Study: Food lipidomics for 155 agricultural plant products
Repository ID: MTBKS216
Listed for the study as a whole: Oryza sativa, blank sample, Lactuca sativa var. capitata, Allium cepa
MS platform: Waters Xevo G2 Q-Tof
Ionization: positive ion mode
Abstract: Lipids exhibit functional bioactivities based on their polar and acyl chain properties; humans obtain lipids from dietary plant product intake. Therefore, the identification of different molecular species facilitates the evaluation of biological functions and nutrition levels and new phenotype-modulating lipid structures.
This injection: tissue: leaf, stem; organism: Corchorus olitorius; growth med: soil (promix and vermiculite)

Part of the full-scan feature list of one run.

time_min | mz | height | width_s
9.08 | 1023.8850 | 7.7e2 | 2
9.08 | 537.4517 | 4.5e2 | 3
9.08 | 908.4934 | 4.1e2 | 1
9.08 | 155.1228 | 3.5e2 | 6
9.09 | 128.1071 | 9.7e2 | 3
9.09 | 940.8432 | 5.4e2 | 3
9.09 | 142.1236 | 5.2e2 | 10
9.09 | 970.8763 | 3.9e2 | 1
9.09 | 941.8312 | 3.4e2 | 3
9.09 | 864.7992 | 7.8e2 | 3
9.09 | 872.5677 | 7.2e2 | 2
9.09 | 873.6116 | 4.1e2 | 2
9.09 | 782.5687 | 3.4e2 | 3
9.10 | 1011.9231 | 9.8e2 | 1
9.10 | 694.6458 | 8.0e2 | 2
9.10 | 1010.9026 | 6.8e2 | 2
9.10 | 718.5348 | 5.3e2 | 6
9.10 | 710.4883 | 4.2e2 | 2
9.10 | 671.4588 | 4.1e2 | 2
9.10 | 575.5020 | 3.5e2 | 10
9.10 | 1022.8885 | 1.5e3 | 6
9.10 | 717.4514 | 3.6e2 | 5
9.10 | 1064.9395 | 5.6e2 | 2
9.10 | 876.8079 | 4.8e2 | 5
9.10 | 689.4931 | 4.4e2 | 4
9.10 | 797.4960 | 4.4e2 | 2
9.10 | 171.1518 | 4.1e2 | 10
9.10 | 865.7856 | 3.9e2 | 1
9.10 | 895.5517 | 3.4e2 | 2
9.10 | 796.7107 | 3.4e2 | 2
9.11 | 690.5027 | 1.4e3 | 10
9.11 | 392.2859 | 5.6e2 | 3
9.11 | 207.1587 | 5.4e2 | 5
9.11 | 748.6859 | 1.1e3 | 5
9.11 | 546.5263 | 5.3e2 | 2
9.11 | 695.4560 | 5.3e2 | 5
9.11 | 1063.9537 | 3.7e2 | 3
9.12 | 871.5710 | 1.5e3 | 14
9.12 | 893.5382 | 8.4e2 | 8
9.12 | 427.3766 | 4.5e2 | 4
9.12 | 792.5639 | 4.5e2 | 2
9.12 | 735.6806 | 4.1e2 | 3
9.12 | 301.2162 | 3.6e2 | 4
9.12 | 149.0248 | 9.8e2 | 7
9.12 | 125.1076 | 7.4e2 | 3
9.12 | 695.4695 | 5.4e2 | 2
9.13 | 171.1481 | 6.8e2 | 5
9.13 | 970.8819 | 4.1e2 | 2
9.13 | 1010.8942 | 6.0e2 | 2
9.14 | 190.9575 | 8.5e2 | 6
9.14 | 697.4810 | 3.6e2 | 2
9.14 | 971.8543 | 3.6e2 | 2
9.14 | 338.3404 | 4.4e2 | 9
9.14 | 156.1389 | 3.7e2 | 8
9.15 | 902.7907 | 1.2e3 | 2
9.15 | 747.6646 | 7.5e2 | 2
9.15 | 954.8327 | 6.1e2 | 2
9.15 | 865.8145 | 4.3e2 | 2
9.15 | 971.8852 | 3.8e2 | 2
9.15 | 410.3772 | 8.8e2 | 3
9.15 | 982.8598 | 5.2e2 | 3
9.15 | 956.8639 | 4.8e2 | 3
9.15 | 411.3907 | 3.4e2 | 5
9.15 | 169.1353 | 1.5e3 | 3
9.15 | 111.0926 | 1.5e3 | 10
9.15 | 537.4410 | 9.0e2 | 6
9.15 | 691.5081 | 8.0e2 | 5
9.15 | 717.5300 | 4.5e2 | 2
9.15 | 750.6842 | 3.9e2 | 2
9.16 | 149.9314 | 1.0e3 | 11
9.16 | 890.8126 | 5.3e2 | 3
9.16 | 756.5451 | 4.5e2 | 6
9.16 | 199.1700 | 3.5e2 | 4
9.16 | 1011.8918 | 4.5e2 | 2
9.16 | 693.4448 | 3.4e2 | 3
9.17 | 716.5194 | 8.9e2 | 5
9.17 | 870.8215 | 4.3e2 | 2
9.17 | 747.5895 | 4.2e2 | 2
9.17 | 828.7673 | 1.2e3 | 1
9.17 | 970.8699 | 1.1e3 | 4
9.17 | 782.5552 | 6.4e2 | 6
9.17 | 749.6934 | 4.5e2 | 2
9.18 | 660.6540 | 6.6e2 | 5
9.18 | 712.4726 | 5.8e2 | 2
9.18 | 891.8144 | 3.7e2 | 3
9.18 | 692.5126 | 4.3e2 | 3
9.18 | 1351.3873 | 3.7e2 | 2
9.18 | 830.7494 | 3.7e2 | 2
9.19 | 969.8678 | 6.4e2 | 6
9.19 | 955.8462 | 5.7e2 | 4
9.19 | 708.6578 | 4.8e2 | 2
9.19 | 155.1189 | 4.2e2 | 5
9.19 | 1024.8875 | 4.0e2 | 2
9.19 | 125.1113 | 5.8e2 | 3
9.19 | 688.5091 | 5.2e2 | 2
9.19 | 980.8748 | 5.1e2 | 2
9.19 | 114.0881 | 4.8e2 | 2
9.19 | 1352.3877 | 6.6e2 | 1
9.19 | 149.0208 | 6.1e2 | 2
9.19 | 864.8007 | 6.0e2 | 2
